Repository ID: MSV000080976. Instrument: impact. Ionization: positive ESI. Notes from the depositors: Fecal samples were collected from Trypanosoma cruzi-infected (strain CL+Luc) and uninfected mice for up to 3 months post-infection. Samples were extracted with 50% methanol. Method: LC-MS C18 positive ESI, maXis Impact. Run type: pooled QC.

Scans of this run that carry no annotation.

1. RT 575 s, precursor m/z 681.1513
peaks = {679.457: 662, 679.116: 444, 678.777: 743, 678.446: 948, 678.107: 995, 659.109: 657, 658.772: 999, 625.381: 383, 556.353: 379, 505.334: 625, 498.315: 398, 469.290: 415, 447.293: 693, 440.268: 375, 411.245: 364, 393.210: 540, 389.252: 631, 175.135: 517, 157.127: 386, 133.089: 517, 117.095: 736, 99.084: 351}

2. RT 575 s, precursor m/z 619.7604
peaks = {617.412: 205, 616.899: 176, 563.381: 171, 558.014: 322, 541.011: 181, 540.009: 999, 505.332: 236, 477.993: 612, 475.989: 274, 455.991: 232, 447.294: 332, 419.235: 177, 413.982: 149, 393.972: 189, 389.253: 367, 331.960: 163, 233.176: 162, 175.138: 407, 133.090: 194, 117.095: 469, 108.089: 185, 99.083: 243}

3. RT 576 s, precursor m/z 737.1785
peaks = {735.507: 784, 734.809: 493, 734.475: 687, 734.140: 897, 696.469: 566, 683.114: 752, 682.786: 660, 505.325: 405, 467.314: 350, 447.293: 424, 410.263: 396, 389.251: 357, 349.185: 319, 233.178: 523, 177.114: 546, 175.137: 979, 157.125: 425, 133.090: 431, 117.095: 999, 115.079: 365, 99.085: 538, 87.049: 385}

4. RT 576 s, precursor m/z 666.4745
peaks = {664.439: 420, 664.105: 511, 663.769: 672, 663.433: 999, 662.970: 287, 644.768: 323, 644.435: 300, 644.097: 439, 621.411: 254, 563.375: 366, 534.342: 328, 505.334: 546, 447.294: 694, 418.258: 443, 389.245: 432, 349.187: 412, 175.136: 482, 133.089: 370, 117.095: 719, 99.085: 288, 89.065: 310, 87.049: 355}

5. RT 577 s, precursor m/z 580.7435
peaks = {577.395: 334, 564.381: 397, 563.384: 575, 535.345: 299, 521.336: 354, 505.343: 533, 463.285: 362, 447.293: 999, 445.277: 299, 419.265: 315, 389.253: 801, 366.233: 303, 331.206: 447, 313.199: 537, 175.136: 342, 157.124: 319, 133.089: 330, 117.096: 735, 108.088: 766, 99.085: 832, 87.050: 393}

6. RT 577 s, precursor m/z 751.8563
peaks = {749.509: 318, 737.496: 348, 737.161: 380, 697.795: 477, 679.458: 360, 621.417: 375, 563.375: 441, 505.334: 489, 447.294: 384, 438.289: 267, 389.250: 334, 291.217: 303, 233.177: 324, 175.137: 969, 166.132: 335, 157.126: 404, 117.094: 999, 115.082: 463, 108.090: 357, 99.084: 457, 89.065: 305, 87.049: 537}

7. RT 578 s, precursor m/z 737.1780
peaks = {735.500: 681, 735.437: 344, 722.486: 336, 696.466: 296, 683.446: 338, 683.112: 532, 682.781: 552, 525.353: 349, 461.288: 416, 447.293: 354, 439.280: 284, 438.795: 293, 389.249: 301, 233.177: 285, 175.135: 745, 157.125: 497, 144.078: 313, 133.089: 666, 117.094: 999, 108.091: 444, 89.064: 339, 87.048: 283}

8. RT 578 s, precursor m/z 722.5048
peaks = {720.134: 779, 719.971: 401, 719.792: 691, 719.713: 487, 719.462: 854, 707.469: 428, 673.448: 448, 668.442: 603, 668.113: 448, 667.459: 452, 609.383: 387, 541.348: 388, 447.279: 394, 349.190: 415, 233.178: 416, 177.117: 629, 175.136: 861, 157.125: 403, 117.095: 999, 115.079: 708, 99.084: 385, 87.049: 560}

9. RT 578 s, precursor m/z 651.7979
peaks = {650.172: 720, 649.923: 369, 649.758: 282, 649.431: 644, 649.191: 425, 649.092: 673, 648.942: 703, 648.758: 579, 648.689: 999, 648.437: 518, 629.762: 264, 563.380: 252, 505.334: 417, 483.306: 337, 454.286: 355, 447.294: 444, 425.261: 279, 389.253: 548, 363.201: 371, 175.136: 365, 157.125: 258, 117.094: 439}

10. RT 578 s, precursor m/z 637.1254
peaks = {635.420: 246, 635.086: 323, 634.752: 706, 634.415: 999, 634.082: 962, 563.379: 213, 505.335: 313, 461.795: 210, 461.290: 284, 447.296: 460, 432.273: 281, 403.248: 206, 389.250: 270, 380.250: 268, 377.219: 223, 375.237: 208, 351.227: 203, 175.136: 433, 133.089: 353, 117.095: 522, 115.079: 195, 87.049: 195}

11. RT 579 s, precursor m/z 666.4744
peaks = {664.432: 340, 664.099: 318, 663.761: 222, 663.441: 833, 663.200: 214, 662.961: 413, 645.098: 318, 644.763: 638, 644.435: 834, 644.098: 999, 621.418: 247, 563.374: 295, 505.331: 451, 447.296: 505, 389.243: 497, 349.189: 318, 233.178: 196, 175.137: 335, 133.090: 204, 117.095: 569, 99.084: 210, 89.064: 203}

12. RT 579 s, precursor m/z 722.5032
peaks = {719.462: 592, 709.477: 312, 707.473: 441, 673.452: 301, 669.109: 287, 668.432: 485, 668.104: 691, 667.443: 340, 483.316: 418, 447.288: 386, 389.250: 285, 233.175: 367, 177.115: 380, 175.136: 575, 166.093: 283, 157.127: 457, 133.089: 999, 117.095: 766, 115.078: 417, 99.084: 283, 89.063: 600, 87.049: 649}
